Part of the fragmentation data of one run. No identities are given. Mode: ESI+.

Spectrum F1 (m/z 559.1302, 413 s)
91.0712 4
133.9789 4
163.0869 3
225.0622 6
268.0032 5
356.0845 3
357.0681 7
358.0405 3
373.0914 4
559.1313 100

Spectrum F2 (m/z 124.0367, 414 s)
123.0926 13
123.1150 9
124.0384 48
124.0879 100

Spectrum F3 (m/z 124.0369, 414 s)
116.9721 22
124.0365 100

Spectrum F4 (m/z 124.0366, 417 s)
97.0082 24
124.0346 100

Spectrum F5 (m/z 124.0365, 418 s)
123.0830 8
124.0373 29
124.0861 100

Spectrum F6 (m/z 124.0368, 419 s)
97.0273 36
102.9524 23
124.0355 100

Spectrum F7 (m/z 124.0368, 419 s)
83.0591 50
124.0362 100

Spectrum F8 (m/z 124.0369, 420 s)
113.9752 28
124.0342 100

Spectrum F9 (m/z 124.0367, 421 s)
83.0589 38
107.0587 21
124.0393 100

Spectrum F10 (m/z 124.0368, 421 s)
115.0323 39
124.0382 100

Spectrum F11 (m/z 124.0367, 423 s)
123.0469 14
123.0821 13
123.9588 9
124.0359 58
124.0871 100

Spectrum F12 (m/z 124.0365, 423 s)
99.9501 16
117.9577 20
124.0378 100

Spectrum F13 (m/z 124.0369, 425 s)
83.0602 22
97.0663 6
124.0387 100

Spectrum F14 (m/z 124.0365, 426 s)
116.9713 12
124.0389 100

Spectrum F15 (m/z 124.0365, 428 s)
116.9726 21
124.0353 100

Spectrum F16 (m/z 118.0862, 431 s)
94.9489 10
112.9519 8
118.0844 100

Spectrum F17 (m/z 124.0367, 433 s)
115.9622 49
124.0357 100

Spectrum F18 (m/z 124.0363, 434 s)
115.0629 23
118.9431 24
124.0401 100

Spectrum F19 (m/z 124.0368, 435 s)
112.9529 12
117.9525 16
124.0370 100

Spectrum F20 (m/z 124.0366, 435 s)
123.0939 12
123.9688 11
124.0182 6
124.0365 40
124.0881 100

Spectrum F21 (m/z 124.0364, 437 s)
123.0854 12
123.9649 4
124.0378 27
124.0596 4
124.0862 100

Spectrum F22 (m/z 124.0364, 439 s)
122.9557 2
123.0868 13
124.0354 46
124.0865 100

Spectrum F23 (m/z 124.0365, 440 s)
116.9700 5
124.0372 100

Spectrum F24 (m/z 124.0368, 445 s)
83.0600 13
112.0357 7
124.0359 100

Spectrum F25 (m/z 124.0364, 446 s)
123.0499 10
123.0905 12
124.0371 41
124.0856 100

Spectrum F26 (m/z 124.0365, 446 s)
80.0538 15
83.0590 21
108.9577 12
124.0365 100

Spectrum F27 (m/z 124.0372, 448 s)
84.0732 11
96.0438 11
124.0378 100

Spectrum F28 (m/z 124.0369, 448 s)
82.0624 13
96.0455 13
124.0361 100

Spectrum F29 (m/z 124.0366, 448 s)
92.9463 11
96.0803 13
124.0367 100

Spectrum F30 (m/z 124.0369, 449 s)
83.0542 14
124.0355 100

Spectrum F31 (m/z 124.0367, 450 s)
123.0816 11
124.0374 18
124.0871 100

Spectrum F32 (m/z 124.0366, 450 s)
81.0358 18
82.0523 17
83.0611 17
84.0625 18
116.9712 37
124.0373 100

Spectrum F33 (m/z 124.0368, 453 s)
96.0456 21
107.0605 31
124.0382 100

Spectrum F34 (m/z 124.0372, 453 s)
100.9477 7
124.0371 100

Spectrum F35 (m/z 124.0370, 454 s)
83.0610 21
115.9606 12
116.9779 15
124.0373 100

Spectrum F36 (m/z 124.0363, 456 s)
83.0562 32
124.0369 100

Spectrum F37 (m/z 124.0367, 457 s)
83.0615 21
124.0393 100

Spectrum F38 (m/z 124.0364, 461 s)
123.0833 11
123.9674 3
124.0357 29
124.0854 100

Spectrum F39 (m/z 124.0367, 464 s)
83.0596 11
124.0349 100

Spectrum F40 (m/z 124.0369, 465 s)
123.0889 9
124.0364 34
124.0875 100

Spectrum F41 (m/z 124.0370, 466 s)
123.0921 5
123.9608 2
124.0381 33
124.0876 100

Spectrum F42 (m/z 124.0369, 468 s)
83.0591 31
124.0377 100

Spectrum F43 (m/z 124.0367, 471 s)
82.9380 17
83.0593 16
115.9681 14
124.0359 100

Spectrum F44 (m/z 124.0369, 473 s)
123.0871 9
123.9622 5
124.0365 25
124.0866 100

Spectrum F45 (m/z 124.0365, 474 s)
83.0608 16
124.0374 100

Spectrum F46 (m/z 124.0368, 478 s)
80.0556 10
124.0371 100

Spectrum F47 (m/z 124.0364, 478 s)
95.0839 9
124.0367 100

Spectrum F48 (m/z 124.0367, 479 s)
123.0915 5
123.9543 3
124.0371 29
124.0605 4
124.0872 100

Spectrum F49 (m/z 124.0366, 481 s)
107.0593 11
124.0381 100

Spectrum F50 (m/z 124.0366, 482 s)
83.0594 9
124.0375 100

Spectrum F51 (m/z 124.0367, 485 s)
98.0599 30
124.0365 100

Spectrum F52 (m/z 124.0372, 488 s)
81.0658 11
83.0627 20
124.0365 100

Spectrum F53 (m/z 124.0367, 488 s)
83.0591 39
107.0572 11
124.0387 100

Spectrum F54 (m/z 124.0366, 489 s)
80.0473 8
83.0600 18
105.0706 5
112.0405 10
124.0356 100

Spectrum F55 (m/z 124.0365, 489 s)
83.0610 9
84.0439 7
84.0541 9
124.0360 100

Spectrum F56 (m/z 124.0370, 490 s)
78.0272 7
81.0723 9
97.0753 7
124.0365 100

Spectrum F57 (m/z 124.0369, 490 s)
83.0577 12
95.0858 11
124.0372 100

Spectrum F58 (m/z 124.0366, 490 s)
108.0615 9
124.0354 100

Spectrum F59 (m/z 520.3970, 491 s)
169.1244 2
190.1210 4
232.1353 3
250.1440 24
251.1416 2
278.1417 7
296.1508 3
408.2735 5
409.2797 2
520.4008 100

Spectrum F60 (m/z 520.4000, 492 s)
190.1244 4
191.1051 5
209.1134 3
232.1283 5
250.1409 27
251.1470 4
278.1426 6
296.1517 4
408.2809 5
520.4020 100

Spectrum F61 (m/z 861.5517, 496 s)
163.1122 100
164.1146 17
219.1757 31
415.1768 49
471.2395 50
472.2432 17
527.2992 57
528.3055 20
581.2402 41
637.3005 22

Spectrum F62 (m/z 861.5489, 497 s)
147.0828 21
163.1115 100
219.1747 20
415.1764 56
416.1777 20
471.2392 55
472.2461 23
527.3017 58
528.3071 22
637.3021 20

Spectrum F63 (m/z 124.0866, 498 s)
123.0645 2
123.0889 3
123.8380 1
124.0126 2
124.0349 20
124.0870 100

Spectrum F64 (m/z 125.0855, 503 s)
83.0588 100

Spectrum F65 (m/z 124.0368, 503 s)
83.0557 8
93.0707 10
124.0374 100

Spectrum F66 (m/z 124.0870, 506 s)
83.0592 2
124.0861 100

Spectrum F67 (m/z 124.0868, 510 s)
83.0567 1
124.0871 100

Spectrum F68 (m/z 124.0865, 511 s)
84.0436 3
124.0863 100

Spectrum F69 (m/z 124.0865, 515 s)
84.0536 1
124.0861 100

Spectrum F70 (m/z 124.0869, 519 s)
83.0599 6
124.0866 100

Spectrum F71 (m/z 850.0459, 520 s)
101.0603 5
245.9349 11
246.9183 8
543.9561 7
675.9796 11
808.0045 100
808.9949 11
809.0417 8
847.4332 5
850.0434 17

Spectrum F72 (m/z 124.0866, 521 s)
123.0545 3
123.0877 2
123.1178 2
124.0384 13
124.0865 100

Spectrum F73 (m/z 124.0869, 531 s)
83.0611 4
124.0872 100

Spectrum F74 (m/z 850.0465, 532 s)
235.1071 5
245.9364 12
299.9255 4
341.1569 4
394.2005 4
675.9846 5
808.0022 100
808.9931 10
847.6633 4
850.0447 11

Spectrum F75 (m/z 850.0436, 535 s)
315.9483 5
319.9317 11
375.0674 6
543.9666 7
666.7573 6
675.9861 6
689.3437 5
807.9995 100
809.0056 13
850.0483 7

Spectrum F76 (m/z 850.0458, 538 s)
175.9882 9
182.9694 10
242.9378 11
245.9411 19
433.9541 9
543.9618 12
675.9719 15
808.0048 100
809.0087 19
850.0487 10

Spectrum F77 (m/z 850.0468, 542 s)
227.9247 11
245.9382 13
246.9183 13
354.9648 8
655.9752 9
675.9786 18
807.9979 100
809.0045 36
846.6523 8
850.0508 13

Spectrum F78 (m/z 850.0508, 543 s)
245.9368 8
246.9169 13
247.9299 4
249.8986 4
309.9694 5
319.9410 4
544.9785 4
675.9731 6
808.0060 100
809.0035 20

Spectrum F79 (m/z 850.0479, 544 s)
175.9906 9
232.9719 5
245.9453 5
247.9324 5
254.9709 4
543.9980 5
655.9771 5
675.9801 15
808.0040 100
809.0018 18

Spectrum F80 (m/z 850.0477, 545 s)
236.9592 7
246.9220 13
247.9300 6
248.9193 12
258.9661 6
675.9941 8
807.9962 100
808.9944 19
845.5632 5
850.0552 6

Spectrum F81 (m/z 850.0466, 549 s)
245.9381 7
355.0642 5
371.1073 8
372.0983 5
501.0144 5
675.9733 7
676.9990 6
807.9995 100
809.0189 16
850.0522 13

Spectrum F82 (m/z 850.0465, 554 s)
182.9677 12
245.9468 6
246.9261 5
254.9753 9
339.9390 6
431.9523 6
563.9659 6
808.0043 100
809.0026 25
850.0508 6

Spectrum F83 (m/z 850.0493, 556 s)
245.9400 8
246.9208 16
299.9290 7
419.2064 8
675.9792 7
676.9750 5
695.9785 6
808.0007 100
808.9501 8
809.0083 26

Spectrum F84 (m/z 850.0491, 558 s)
212.9182 6
319.9294 6
441.1740 5
655.9749 6
675.9810 10
695.9927 5
808.0014 100
809.0054 24
810.0027 7
850.0471 21

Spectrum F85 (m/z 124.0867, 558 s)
83.0587 7
124.0870 100

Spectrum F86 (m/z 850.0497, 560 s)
101.0733 7
175.9888 7
234.9690 7
246.9188 12
359.9492 7
675.9757 20
808.0007 100
809.0078 14
809.9919 11
850.0535 18

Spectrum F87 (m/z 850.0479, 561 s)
153.0024 11
183.9517 10
245.9358 12
246.9232 10
269.9333 14
299.9242 10
451.9565 14
675.9922 10
807.9999 100
808.9988 18

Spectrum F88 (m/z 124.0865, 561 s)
112.0428 2
124.0867 100

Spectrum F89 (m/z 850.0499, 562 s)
185.9462 14
244.9245 11
245.9359 23
256.9688 9
319.9381 13
675.9867 17
807.9360 9
807.9988 100
809.0016 14
850.0544 10

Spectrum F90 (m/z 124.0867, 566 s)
78.0271 1
124.0859 100

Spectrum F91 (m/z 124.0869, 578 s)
83.0560 2
124.0865 100

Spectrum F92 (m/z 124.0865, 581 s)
83.0579 3
124.0866 100

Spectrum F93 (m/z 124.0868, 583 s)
83.0609 1
124.0865 100

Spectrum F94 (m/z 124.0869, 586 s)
82.0271 3
124.0865 100

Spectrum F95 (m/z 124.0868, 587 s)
112.0417 4
124.0873 100

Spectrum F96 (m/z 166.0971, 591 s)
83.0570 19
123.0555 14
124.0852 58
125.0687 10
149.0678 5
166.0992 100

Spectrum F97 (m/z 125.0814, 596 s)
84.0559 16
118.9834 7
125.0837 100

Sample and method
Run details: a blank or control run
